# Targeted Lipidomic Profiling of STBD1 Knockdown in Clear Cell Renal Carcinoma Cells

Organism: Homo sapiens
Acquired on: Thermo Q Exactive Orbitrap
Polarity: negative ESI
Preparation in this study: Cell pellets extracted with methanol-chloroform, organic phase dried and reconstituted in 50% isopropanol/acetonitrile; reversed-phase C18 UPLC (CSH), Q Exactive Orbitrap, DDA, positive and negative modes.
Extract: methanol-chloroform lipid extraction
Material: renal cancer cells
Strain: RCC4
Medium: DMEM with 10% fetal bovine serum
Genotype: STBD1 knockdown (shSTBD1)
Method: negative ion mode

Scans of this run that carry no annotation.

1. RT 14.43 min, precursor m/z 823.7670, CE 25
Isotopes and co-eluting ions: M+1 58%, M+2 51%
abundant (over 25%): 90.485 97.479 109.674 127.442 130.486 135.029 137.678 203.348 208.394 210.287 222.454 407.939

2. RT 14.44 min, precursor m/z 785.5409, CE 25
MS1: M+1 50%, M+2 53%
less abundant (5 to 25%): 178.861
abundant (over 25%): 103.919 149.905 371.233 580.158 739.525 785.539

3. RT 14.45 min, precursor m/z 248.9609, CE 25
abundant (over 25%): 112.984

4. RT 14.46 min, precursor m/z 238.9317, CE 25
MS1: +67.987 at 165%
low abundance (up to 5%): 83.048 83.119 148.814
less abundant (5 to 25%): 112.984 195.102 195.140 195.175
abundant (over 25%): 102.955

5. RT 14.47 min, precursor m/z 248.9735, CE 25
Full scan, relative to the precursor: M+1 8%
low abundance (up to 5%): 112.984
abundant (over 25%): 248.973

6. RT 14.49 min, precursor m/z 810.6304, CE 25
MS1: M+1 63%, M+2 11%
less abundant (5 to 25%): 216.935
abundant (over 25%): 100.932 115.919 158.975 396.756

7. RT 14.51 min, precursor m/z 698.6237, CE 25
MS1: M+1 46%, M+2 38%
abundant (over 25%): 83.029 170.128 196.081 216.936 234.118 303.010

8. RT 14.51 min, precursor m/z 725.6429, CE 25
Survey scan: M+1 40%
abundant (over 25%): 165.947 225.883 271.793 579.512

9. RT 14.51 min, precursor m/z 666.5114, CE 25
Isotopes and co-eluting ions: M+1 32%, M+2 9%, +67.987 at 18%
less abundant (5 to 25%): 78.957 91.117 157.994 257.824 297.338 377.209 377.773 395.222 605.016 666.507
abundant (over 25%): 152.995 241.217 288.292

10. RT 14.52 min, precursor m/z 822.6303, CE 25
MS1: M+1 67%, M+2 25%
less abundant (5 to 25%): 414.428 489.685 655.329
abundant (over 25%): 100.932 115.919 158.974

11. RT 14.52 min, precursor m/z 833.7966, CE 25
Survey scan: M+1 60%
abundant (over 25%): 185.946 244.127 316.126 580.120 580.214 642.259 734.762 746.764

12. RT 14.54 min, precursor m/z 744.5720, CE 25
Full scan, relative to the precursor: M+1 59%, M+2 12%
less abundant (5 to 25%): 78.917 150.129 281.247 427.843 722.836
abundant (over 25%): 80.915
